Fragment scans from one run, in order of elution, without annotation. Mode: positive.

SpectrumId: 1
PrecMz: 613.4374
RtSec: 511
167.109; 1%
317.177; 5%
319.189; 1%
337.103; 2%
427.368; 1%
610.347; 1%
610.416; 1%
611.417; 20%
611.916; 10%
613.436; 100%

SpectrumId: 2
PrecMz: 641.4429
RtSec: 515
117.091; 2%
157.104; 2%
175.132; 3%
305.154; 2%
325.198; 6%
331.217; 2%
337.107; 5%
389.264; 2%
447.295; 2%
505.338; 2%
638.411; 2%
639.339; 2%
639.414; 3%
641.444; 100%

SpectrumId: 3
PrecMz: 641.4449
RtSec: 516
117.091; 3%
157.104; 1%
175.134; 3%
305.162; 5%
313.200; 1%
325.199; 7%
337.107; 4%
389.255; 2%
447.297; 2%
505.341; 2%
563.384; 2%
639.400; 2%
639.453; 2%
641.444; 100%

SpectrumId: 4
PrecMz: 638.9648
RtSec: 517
117.092; 58%
175.135; 32%
255.159; 23%
305.163; 36%
325.202; 100%
337.107; 74%
338.115; 25%
389.260; 26%
447.293; 23%
505.340; 32%
563.379; 28%
621.436; 32%
637.358; 29%
637.440; 52%

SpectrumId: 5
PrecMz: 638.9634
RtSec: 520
117.092; 17%
157.105; 17%
297.120; 17%
297.284; 17%
325.201; 90%
331.212; 17%
337.108; 100%
353.193; 37%
447.294; 19%
581.291; 27%
635.479; 37%
636.461; 18%
637.350; 45%
637.449; 41%

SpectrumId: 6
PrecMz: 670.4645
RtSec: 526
81.033; 2%
117.091; 4%
175.133; 2%
186.127; 3%
255.158; 2%
311.300; 2%
325.201; 3%
365.141; 4%
389.256; 3%
667.421; 2%
667.512; 8%
668.451; 2%
668.517; 6%
670.466; 100%

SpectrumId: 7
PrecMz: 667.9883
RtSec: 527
117.091; 95%
175.135; 39%
233.176; 36%
291.219; 29%
365.141; 32%
389.259; 26%
447.302; 55%
448.296; 29%
563.390; 31%
664.462; 47%
665.434; 82%
665.494; 100%
666.431; 44%
666.471; 28%

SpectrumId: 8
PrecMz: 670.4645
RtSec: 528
117.093; 2%
157.104; 1%
175.133; 2%
337.107; 1%
365.136; 2%
389.253; 3%
407.206; 3%
447.299; 2%
505.345; 2%
563.379; 1%
621.433; 1%
667.513; 4%
668.524; 2%
670.466; 100%

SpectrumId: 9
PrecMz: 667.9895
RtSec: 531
115.077; 40%
117.091; 100%
157.106; 54%
175.134; 87%
186.127; 32%
313.201; 30%
331.206; 44%
337.112; 61%
447.299; 44%
505.342; 51%
563.380; 44%
621.417; 29%
665.403; 39%
665.500; 88%

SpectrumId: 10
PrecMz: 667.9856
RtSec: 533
115.076; 26%
157.104; 32%
187.026; 24%
215.021; 51%
233.032; 30%
233.179; 34%
337.108; 58%
365.138; 41%
389.254; 28%
459.329; 74%
505.355; 25%
619.408; 24%
665.438; 35%
665.503; 100%

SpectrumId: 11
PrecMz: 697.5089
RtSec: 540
117.092; 100%
157.105; 49%
175.134; 60%
186.123; 60%
233.175; 47%
331.219; 27%
389.255; 68%
390.259; 30%
447.295; 57%
505.347; 50%
563.381; 62%
564.391; 35%
621.420; 28%
679.461; 55%

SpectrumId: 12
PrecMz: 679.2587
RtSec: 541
117.092; 5%
337.108; 46%
338.111; 10%
365.139; 100%
366.141; 21%

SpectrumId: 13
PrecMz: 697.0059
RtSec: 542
117.091; 100%
157.105; 40%
175.135; 52%
186.127; 34%
313.198; 29%
389.252; 43%
447.298; 57%
505.342; 62%
563.380; 47%
621.420; 31%
679.463; 35%
693.467; 63%
694.472; 38%
695.473; 33%

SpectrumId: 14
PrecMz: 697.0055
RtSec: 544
115.072; 46%
117.091; 76%
157.109; 35%
175.137; 71%
337.107; 40%
389.253; 84%
447.299; 62%
505.338; 100%
563.386; 62%
621.418; 33%
679.461; 44%
693.457; 72%
694.456; 76%
695.464; 45%

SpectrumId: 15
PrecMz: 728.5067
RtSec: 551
117.091; 4%
175.133; 2%
389.253; 3%
447.296; 2%
505.341; 2%
563.383; 3%
679.465; 2%
724.983; 5%
725.508; 22%
725.841; 25%
726.176; 21%
726.513; 11%
726.844; 3%
728.508; 100%

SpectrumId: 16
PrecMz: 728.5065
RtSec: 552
117.092; 4%
175.134; 3%
186.126; 3%
389.252; 2%
447.296; 4%
505.341; 3%
563.379; 3%
621.425; 3%
724.974; 2%
725.507; 15%
725.841; 17%
726.176; 13%
726.510; 7%
728.507; 100%

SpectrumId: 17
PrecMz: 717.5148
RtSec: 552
117.092; 100%
157.104; 38%
157.122; 26%
175.133; 61%
186.124; 34%
233.176; 34%
313.198; 29%
331.210; 30%
389.254; 58%
447.296; 64%
505.338; 67%
563.382; 54%
621.422; 38%
679.466; 41%

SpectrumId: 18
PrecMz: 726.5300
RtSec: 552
117.092; 98%
157.105; 50%
175.135; 67%
186.125; 56%
313.202; 47%
389.253; 82%
447.295; 95%
505.340; 85%
563.382; 84%
621.429; 61%
679.469; 46%
723.398; 100%
724.479; 78%
724.979; 65%

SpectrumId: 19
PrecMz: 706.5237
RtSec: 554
87.046; 19%
99.081; 9%
108.088; 21%
115.077; 11%
117.092; 45%
137.107; 7%
157.123; 16%
175.133; 29%
184.075; 15%
233.177; 13%
337.105; 8%
365.139; 100%
366.142; 15%
703.523; 6%

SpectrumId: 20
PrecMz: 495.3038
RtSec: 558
337.105; 3%
495.304; 100%

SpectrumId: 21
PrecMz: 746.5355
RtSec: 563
115.076; 28%
117.091; 100%
157.122; 33%
175.133; 69%
186.126; 27%
233.177; 41%
331.213; 38%
389.254; 82%
447.295; 82%
505.338; 71%
563.383; 57%
621.429; 46%
679.467; 39%
737.506; 37%

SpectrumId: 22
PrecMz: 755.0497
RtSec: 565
117.092; 92%
157.105; 43%
157.121; 43%
175.135; 74%
186.124; 47%
233.177; 36%
389.254; 77%
447.296; 100%
505.340; 90%
563.380; 75%
621.428; 51%
622.424; 35%
679.465; 60%
737.508; 49%

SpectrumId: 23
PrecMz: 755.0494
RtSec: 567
99.082; 39%
115.076; 34%
117.092; 71%
157.105; 42%
175.134; 73%
186.124; 67%
215.146; 44%
233.174; 51%
389.254; 78%
447.297; 100%
505.338; 78%
563.384; 56%
621.423; 51%
679.467; 52%

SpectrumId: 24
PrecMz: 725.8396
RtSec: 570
115.076; 4%
117.091; 5%
337.107; 5%
380.249; 4%
389.254; 6%
438.292; 5%
438.799; 3%
447.303; 3%
467.312; 7%
496.334; 7%
505.338; 3%
621.410; 4%
679.467; 7%
725.840; 100%

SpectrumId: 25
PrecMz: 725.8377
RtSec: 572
87.046; 5%
117.092; 9%
186.124; 8%
380.249; 5%
389.254; 7%
409.271; 7%
438.288; 7%
438.795; 7%
505.339; 5%
525.363; 6%
563.379; 5%
621.413; 5%
679.457; 5%
725.839; 100%

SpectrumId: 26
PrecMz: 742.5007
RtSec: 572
87.046; 7%
99.081; 3%
115.075; 6%
117.090; 4%
157.123; 3%
175.130; 3%
337.107; 7%
389.255; 3%
447.305; 3%
505.343; 4%
563.380; 4%
621.430; 5%
719.503; 3%
742.504; 100%

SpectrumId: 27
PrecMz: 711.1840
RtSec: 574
108.087; 32%
115.077; 14%
117.092; 31%
157.121; 15%
166.128; 12%
175.133; 24%
233.173; 14%
337.108; 16%
365.138; 100%
366.141; 47%
447.296; 19%
505.333; 11%
621.425; 11%
679.463; 10%

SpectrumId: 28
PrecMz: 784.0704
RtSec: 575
99.081; 42%
117.091; 100%
157.104; 52%
157.122; 40%
175.134; 72%
186.126; 49%
233.174; 50%
389.254; 65%
447.297; 79%
505.341; 89%
563.384; 68%
621.424; 58%
679.464; 43%
737.501; 36%

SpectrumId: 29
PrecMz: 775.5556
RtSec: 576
115.076; 35%
117.091; 97%
157.104; 41%
175.133; 75%
186.123; 37%
233.177; 53%
331.207; 31%
389.252; 91%
447.296; 100%
505.342; 88%
563.380; 79%
621.418; 56%
679.466; 51%
737.506; 37%

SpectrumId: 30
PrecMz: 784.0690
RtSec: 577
115.076; 33%
117.092; 89%
157.105; 35%
157.121; 35%
175.133; 55%
186.124; 41%
233.176; 59%
389.254; 64%
447.296; 100%
505.335; 81%
563.380; 90%
621.424; 74%
679.466; 41%
737.507; 47%

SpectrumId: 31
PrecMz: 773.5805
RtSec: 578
115.077; 48%
117.092; 100%
157.105; 32%
157.122; 36%
175.133; 66%
186.126; 30%
233.176; 48%
389.254; 69%
447.296; 80%
505.338; 76%
563.379; 55%
621.424; 52%
679.466; 55%
737.507; 32%

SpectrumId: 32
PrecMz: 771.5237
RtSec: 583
87.046; 5%
115.076; 8%
117.091; 13%
175.133; 7%
233.177; 6%
337.107; 6%
389.253; 4%
447.298; 9%
503.321; 4%
505.338; 7%
563.381; 6%
621.423; 7%
679.457; 4%
771.522; 100%

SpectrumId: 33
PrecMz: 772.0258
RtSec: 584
87.046; 3%
115.076; 3%
117.091; 4%
157.123; 4%
175.130; 4%
337.107; 3%
389.250; 3%
447.296; 5%
505.340; 4%
563.385; 3%
621.406; 3%
738.511; 3%
770.520; 5%
772.024; 100%

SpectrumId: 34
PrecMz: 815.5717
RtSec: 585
117.089; 3%
157.122; 2%
175.132; 4%
233.177; 3%
337.104; 5%
389.251; 3%
447.300; 3%
505.336; 5%
563.378; 4%
564.389; 2%
621.425; 4%
679.461; 3%
737.507; 3%
815.568; 100%

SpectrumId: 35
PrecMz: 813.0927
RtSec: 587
99.081; 40%
117.092; 61%
157.104; 65%
175.134; 50%
186.126; 39%
233.175; 35%
337.104; 46%
389.253; 72%
447.297; 71%
505.332; 64%
563.381; 100%
621.421; 76%
679.468; 53%
737.503; 34%

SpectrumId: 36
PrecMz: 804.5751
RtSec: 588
117.091; 100%
157.122; 34%
175.134; 86%
186.126; 33%
233.175; 47%
389.253; 80%
447.295; 88%
505.337; 55%
506.343; 33%
563.379; 59%
621.423; 55%
679.461; 54%
737.511; 35%
802.897; 50%

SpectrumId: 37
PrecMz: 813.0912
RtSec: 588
99.082; 36%
117.092; 100%
157.121; 59%
175.133; 73%
186.125; 61%
233.176; 41%
389.255; 58%
447.295; 89%
505.336; 65%
563.378; 54%
621.426; 59%
679.463; 52%
737.503; 57%
795.554; 37%

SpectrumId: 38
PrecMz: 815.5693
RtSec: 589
117.091; 3%
157.105; 2%
175.133; 2%
233.174; 2%
337.110; 1%
389.253; 3%
447.293; 4%
505.336; 4%
563.381; 4%
621.423; 4%
679.464; 4%
737.510; 3%
795.551; 2%
815.569; 100%

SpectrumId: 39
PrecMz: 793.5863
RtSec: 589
87.044; 38%
99.081; 30%
108.086; 78%
115.075; 51%
117.091; 100%
118.094; 13%
137.107; 37%
157.124; 65%
166.129; 20%
175.133; 92%
176.137; 13%
233.176; 51%
291.220; 15%
367.270; 18%

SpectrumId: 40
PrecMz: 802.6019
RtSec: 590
115.075; 63%
117.092; 91%
157.104; 39%
175.134; 85%
186.124; 51%
233.176; 56%
389.252; 89%
447.295; 90%
505.338; 100%
563.379; 84%
621.426; 66%
679.464; 75%
737.508; 66%
795.548; 43%

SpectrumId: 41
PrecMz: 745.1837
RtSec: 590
117.092; 8%
337.110; 5%
389.252; 6%
409.263; 5%
438.292; 5%
447.301; 5%
467.316; 5%
496.335; 6%
496.831; 6%
505.338; 5%
525.354; 6%
554.378; 5%
679.472; 4%
745.184; 100%

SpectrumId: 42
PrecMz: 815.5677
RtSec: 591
117.092; 3%
157.122; 2%
175.133; 3%
186.124; 2%
233.174; 2%
389.253; 4%
447.294; 4%
505.339; 5%
563.380; 3%
621.422; 3%
679.464; 3%
737.506; 2%
795.548; 2%
815.568; 100%

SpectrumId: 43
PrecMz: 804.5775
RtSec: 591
115.075; 43%
117.091; 96%
157.122; 43%
175.132; 92%
186.125; 48%
233.175; 49%
389.252; 80%
447.294; 79%
505.338; 100%
563.379; 81%
621.420; 64%
679.463; 61%
737.505; 41%
802.894; 45%

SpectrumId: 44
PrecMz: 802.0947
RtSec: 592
99.081; 38%
115.076; 41%
117.091; 100%
157.122; 55%
175.134; 67%
233.175; 46%
389.252; 63%
447.295; 83%
505.336; 66%
563.381; 85%
621.422; 49%
679.466; 62%
737.510; 37%
800.545; 90%

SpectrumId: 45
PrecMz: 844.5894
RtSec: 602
117.092; 4%
157.103; 2%
175.135; 2%
186.125; 3%
337.108; 2%
389.251; 4%
447.293; 4%
505.339; 5%
563.380; 5%
621.422; 4%
679.458; 4%
737.508; 4%
795.546; 3%
844.588; 100%

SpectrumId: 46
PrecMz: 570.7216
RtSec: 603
174.073; 6%
175.071; 5%
232.114; 6%
233.110; 4%
247.046; 4%
249.047; 5%
307.103; 4%
337.108; 3%
365.143; 3%
389.250; 4%
447.297; 6%
505.337; 4%
539.278; 4%
570.723; 100%

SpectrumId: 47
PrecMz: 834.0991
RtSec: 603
115.075; 50%
117.091; 100%
157.123; 40%
175.133; 66%
233.174; 32%
313.199; 30%
389.250; 54%
447.294; 74%
505.336; 71%
563.378; 67%
621.423; 59%
679.465; 51%
737.507; 44%
795.549; 36%

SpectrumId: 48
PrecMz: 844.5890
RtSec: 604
99.080; 2%
117.091; 5%
157.105; 3%
157.124; 3%
186.124; 4%
389.254; 4%
447.294; 6%
505.338; 6%
563.375; 4%
621.423; 4%
679.467; 3%
737.505; 3%
795.549; 2%
844.589; 100%

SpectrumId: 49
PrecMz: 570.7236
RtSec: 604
174.074; 4%
203.093; 5%
207.016; 3%
247.049; 3%
249.043; 5%
249.062; 6%
307.106; 4%
337.105; 4%
365.148; 3%
389.249; 3%
447.294; 3%
505.336; 8%
563.375; 5%
570.724; 100%

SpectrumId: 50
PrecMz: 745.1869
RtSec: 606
117.092; 6%
186.124; 5%
380.248; 4%
389.253; 4%
409.270; 4%
438.292; 7%
447.296; 5%
467.311; 6%
505.337; 4%
525.361; 6%
554.376; 4%
679.465; 4%
737.507; 6%
745.185; 100%

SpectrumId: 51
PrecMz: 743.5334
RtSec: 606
117.093; 48%
175.133; 54%
380.247; 55%
389.254; 51%
409.266; 57%
438.291; 85%
447.293; 68%
467.313; 100%
496.333; 64%
505.339; 50%
525.355; 78%
554.378; 49%
583.399; 50%
737.503; 51%

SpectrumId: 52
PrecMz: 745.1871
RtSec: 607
117.091; 4%
186.124; 4%
380.247; 5%
389.253; 6%
409.272; 5%
438.289; 6%
447.295; 5%
467.313; 7%
496.336; 5%
505.334; 5%
525.353; 4%
679.461; 6%
737.509; 5%
745.186; 100%

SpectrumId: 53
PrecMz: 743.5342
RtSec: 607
117.092; 100%
175.132; 55%
233.175; 58%
389.249; 69%
409.265; 56%
438.289; 64%
447.293; 86%
467.315; 69%
496.337; 47%
525.353; 53%
563.380; 67%
621.422; 75%
679.464; 83%
737.510; 74%

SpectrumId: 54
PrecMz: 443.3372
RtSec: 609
105.034; 7%
179.069; 6%
259.031; 6%
315.096; 5%
389.172; 12%
441.325; 5%
443.336; 100%

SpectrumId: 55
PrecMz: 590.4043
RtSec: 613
117.091; 3%
154.057; 2%
174.071; 4%
175.132; 2%
203.093; 5%
209.033; 3%
249.065; 2%
251.057; 2%
313.201; 3%
389.252; 4%
447.295; 5%
505.337; 4%
563.381; 3%
590.405; 100%

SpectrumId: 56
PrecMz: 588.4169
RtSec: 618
117.092; 100%
174.073; 68%
203.091; 64%
232.113; 72%
233.116; 59%
249.061; 46%
261.136; 55%
389.253; 78%
409.264; 50%
438.287; 45%
447.295; 51%
496.330; 58%
505.366; 52%
563.374; 64%

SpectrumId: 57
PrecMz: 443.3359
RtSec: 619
179.069; 3%
315.096; 3%
389.170; 4%
441.325; 5%
443.337; 100%

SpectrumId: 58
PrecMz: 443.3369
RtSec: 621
179.068; 7%
333.108; 4%
389.165; 8%
441.319; 9%
443.335; 100%

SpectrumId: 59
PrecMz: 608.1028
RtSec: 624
117.094; 81%
174.071; 57%
175.071; 49%
175.132; 80%
232.110; 57%
261.137; 52%
371.237; 50%
380.245; 55%
389.251; 66%
409.270; 84%
447.292; 100%
467.308; 92%
505.334; 100%
563.379; 68%

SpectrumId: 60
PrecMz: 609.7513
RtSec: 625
174.074; 2%
175.134; 2%
186.123; 2%
232.115; 2%
249.064; 2%
313.201; 2%
389.250; 3%
409.266; 2%
447.292; 5%
467.316; 2%
505.340; 3%
506.344; 2%
563.377; 2%
609.752; 100%

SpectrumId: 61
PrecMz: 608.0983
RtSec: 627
117.091; 32%
174.071; 39%
186.124; 33%
203.095; 53%
232.114; 53%
261.135; 34%
389.254; 55%
409.270; 45%
438.290; 31%
447.293; 100%
448.303; 36%
467.308; 41%
505.336; 65%
563.378; 65%

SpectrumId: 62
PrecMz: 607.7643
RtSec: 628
117.091; 42%
155.079; 45%
174.071; 68%
175.072; 35%
203.092; 60%
232.116; 45%
313.196; 37%
380.246; 42%
389.252; 97%
447.296; 100%
448.296; 40%
467.311; 43%
505.336; 77%
563.381; 93%

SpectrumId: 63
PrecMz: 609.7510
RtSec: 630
117.093; 2%
174.072; 3%
175.132; 2%
203.091; 3%
331.208; 2%
380.246; 3%
389.253; 3%
409.273; 3%
438.289; 2%
447.295; 5%
467.311; 2%
505.336; 4%
563.379; 4%
609.752; 100%

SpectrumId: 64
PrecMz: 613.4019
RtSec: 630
209.031; 5%
247.047; 4%
249.063; 9%
447.295; 4%
563.372; 6%
609.414; 5%
609.752; 46%
610.085; 100%
610.420; 56%
610.755; 22%
611.083; 5%

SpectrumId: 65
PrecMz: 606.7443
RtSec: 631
117.092; 70%
174.073; 52%
175.132; 32%
203.094; 33%
232.116; 39%
261.136; 32%
389.252; 62%
438.293; 58%
447.291; 100%
448.302; 35%
467.309; 49%
496.334; 42%
505.335; 74%
563.379; 69%

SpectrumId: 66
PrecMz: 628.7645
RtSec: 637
117.091; 5%
175.129; 3%
232.115; 2%
313.196; 2%
331.210; 3%
380.252; 2%
389.254; 4%
438.289; 4%
447.293; 4%
467.308; 2%
505.336; 4%
563.378; 4%
621.417; 2%
628.764; 100%

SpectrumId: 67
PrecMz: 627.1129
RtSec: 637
155.079; 6%
175.134; 6%
389.250; 6%
409.265; 6%
438.290; 9%
447.298; 16%
467.312; 6%
505.334; 13%
542.012; 9%
563.377; 10%
621.427; 8%
623.030; 12%
624.036; 100%
625.038; 17%

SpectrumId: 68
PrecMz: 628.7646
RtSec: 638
117.093; 3%
174.072; 2%
389.255; 3%
409.271; 3%
409.770; 2%
438.297; 2%
447.293; 5%
467.308; 2%
496.330; 3%
505.339; 5%
563.376; 3%
621.422; 5%
622.424; 3%
628.764; 100%

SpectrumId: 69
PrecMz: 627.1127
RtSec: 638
117.091; 14%
371.240; 9%
380.246; 9%
389.254; 9%
409.273; 9%
438.293; 11%
447.293; 13%
505.333; 13%
542.012; 11%
563.378; 12%
621.421; 11%
623.037; 12%
624.036; 100%
625.035; 15%

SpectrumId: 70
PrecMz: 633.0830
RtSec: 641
174.073; 9%
247.050; 8%
307.102; 9%
365.148; 6%
447.300; 7%
505.335; 7%
563.381; 9%
597.318; 7%
621.419; 8%
629.103; 8%
629.432; 86%
629.769; 100%
630.100; 50%
630.439; 12%

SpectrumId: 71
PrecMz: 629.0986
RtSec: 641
117.091; 4%
175.132; 3%
380.249; 4%
389.253; 5%
409.265; 3%
438.292; 3%
438.790; 2%
447.295; 7%
467.314; 4%
496.335; 2%
505.335; 5%
563.380; 4%
621.422; 5%
629.100; 100%

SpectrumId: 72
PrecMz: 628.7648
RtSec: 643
117.091; 5%
174.073; 2%
203.093; 4%
380.249; 4%
389.252; 5%
409.272; 3%
438.290; 3%
447.294; 5%
467.311; 3%
496.332; 3%
505.336; 5%
563.379; 4%
621.422; 5%
628.765; 100%

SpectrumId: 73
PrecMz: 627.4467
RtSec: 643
117.092; 27%
313.200; 23%
351.226; 17%
380.245; 18%
389.253; 35%
409.267; 25%
438.289; 25%
447.294; 40%
467.310; 21%
496.331; 18%
505.338; 28%
563.378; 30%
621.422; 29%
624.034; 100%

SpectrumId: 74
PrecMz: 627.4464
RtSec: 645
117.091; 30%
175.132; 20%
232.114; 18%
389.252; 21%
409.266; 25%
438.293; 26%
447.297; 35%
467.311; 20%
496.330; 18%
505.336; 23%
563.377; 27%
621.423; 26%
624.037; 100%
625.034; 18%

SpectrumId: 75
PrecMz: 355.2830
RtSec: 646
149.062; 5%
355.284; 100%

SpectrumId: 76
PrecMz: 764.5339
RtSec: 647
117.092; 11%
175.132; 8%
186.123; 8%
409.272; 10%
438.288; 12%
447.293; 7%
467.310; 11%
496.331; 10%
525.350; 7%
583.394; 6%
679.471; 6%
737.504; 8%
738.509; 7%
764.531; 100%

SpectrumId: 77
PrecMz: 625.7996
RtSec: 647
477.992; 5%
540.006; 10%
541.010; 9%
622.031; 56%
623.034; 100%
624.037; 15%

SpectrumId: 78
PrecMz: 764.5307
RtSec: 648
117.091; 7%
175.134; 7%
186.123; 6%
244.167; 6%
380.245; 8%
409.268; 12%
438.292; 14%
447.293; 7%
467.309; 10%
496.334; 11%
621.424; 7%
679.464; 7%
737.510; 11%
764.531; 100%

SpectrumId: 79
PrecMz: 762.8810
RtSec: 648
117.091; 71%
157.121; 41%
175.132; 40%
186.123; 43%
203.093; 39%
380.248; 50%
409.267; 63%
438.295; 45%
447.294; 46%
467.312; 100%
496.332; 53%
525.356; 67%
679.461; 44%
737.503; 50%

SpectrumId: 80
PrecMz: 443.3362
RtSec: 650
179.072; 4%
259.037; 5%
315.096; 4%
389.171; 14%
441.322; 6%
443.334; 100%

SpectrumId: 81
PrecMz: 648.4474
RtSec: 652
117.091; 5%
337.105; 38%
338.107; 5%
380.247; 6%
389.249; 5%
409.268; 6%
438.290; 4%
447.298; 6%
467.308; 3%
496.333; 6%
505.336; 5%
563.378; 6%
621.419; 7%
648.446; 100%

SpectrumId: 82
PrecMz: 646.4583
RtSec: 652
117.090; 25%
175.133; 38%
331.212; 25%
337.104; 100%
389.251; 58%
409.268; 36%
438.290; 52%
438.790; 25%
447.294; 69%
467.309; 34%
505.339; 51%
563.376; 50%
621.421; 63%
622.427; 23%

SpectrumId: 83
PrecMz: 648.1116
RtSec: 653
175.132; 4%
313.200; 4%
337.105; 23%
380.250; 4%
389.254; 7%
409.270; 4%
438.292; 6%
447.292; 6%
467.311; 4%
505.335; 6%
525.354; 4%
563.379; 4%
621.424; 6%
648.113; 100%

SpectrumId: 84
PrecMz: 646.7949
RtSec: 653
117.092; 31%
175.132; 24%
186.122; 24%
313.199; 25%
337.105; 100%
389.253; 48%
409.269; 37%
438.289; 46%
447.295; 60%
467.311; 29%
496.332; 29%
505.339; 38%
563.379; 42%
621.418; 28%

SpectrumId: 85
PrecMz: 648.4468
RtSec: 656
117.091; 5%
186.124; 3%
337.105; 14%
380.247; 5%
389.252; 5%
409.268; 4%
438.291; 6%
447.293; 7%
467.311; 4%
496.330; 3%
505.335; 5%
563.379; 5%
621.423; 7%
648.446; 100%

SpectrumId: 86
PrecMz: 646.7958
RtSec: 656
117.091; 63%
175.134; 45%
337.107; 75%
380.246; 46%
389.254; 85%
409.270; 62%
438.288; 62%
438.790; 37%
447.293; 99%
467.310; 62%
496.330; 43%
505.336; 100%
563.375; 69%
621.418; 65%

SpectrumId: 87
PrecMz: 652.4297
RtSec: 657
174.072; 10%
209.035; 5%
249.060; 6%
251.060; 7%
307.104; 9%
337.105; 90%
338.109; 21%
447.292; 5%
621.422; 10%
648.445; 11%
648.782; 93%
649.115; 100%
649.448; 40%
649.783; 12%

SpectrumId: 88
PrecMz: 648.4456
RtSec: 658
117.091; 3%
175.132; 3%
337.105; 11%
380.247; 3%
389.251; 5%
409.268; 4%
409.770; 3%
438.290; 4%
447.295; 6%
467.309; 4%
505.337; 5%
563.378; 5%
621.419; 6%
648.446; 100%

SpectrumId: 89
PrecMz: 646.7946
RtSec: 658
117.091; 53%
175.132; 62%
337.105; 83%
380.248; 53%
389.251; 76%
409.268; 75%
438.291; 48%
447.294; 94%
467.311; 49%
496.333; 39%
505.336; 100%
525.351; 41%
563.377; 79%
621.420; 84%

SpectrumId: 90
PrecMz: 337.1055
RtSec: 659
133.970; 4%
335.186; 12%
337.105; 100%

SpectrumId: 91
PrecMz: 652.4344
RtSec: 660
174.074; 8%
203.093; 9%
249.060; 6%
337.105; 100%
338.109; 19%
365.145; 6%
563.383; 8%
621.423; 9%
648.117; 6%
648.449; 9%
648.780; 90%
649.115; 94%
649.450; 40%
649.786; 14%

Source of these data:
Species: Homo sapiens
Instrument: maXis
Preparation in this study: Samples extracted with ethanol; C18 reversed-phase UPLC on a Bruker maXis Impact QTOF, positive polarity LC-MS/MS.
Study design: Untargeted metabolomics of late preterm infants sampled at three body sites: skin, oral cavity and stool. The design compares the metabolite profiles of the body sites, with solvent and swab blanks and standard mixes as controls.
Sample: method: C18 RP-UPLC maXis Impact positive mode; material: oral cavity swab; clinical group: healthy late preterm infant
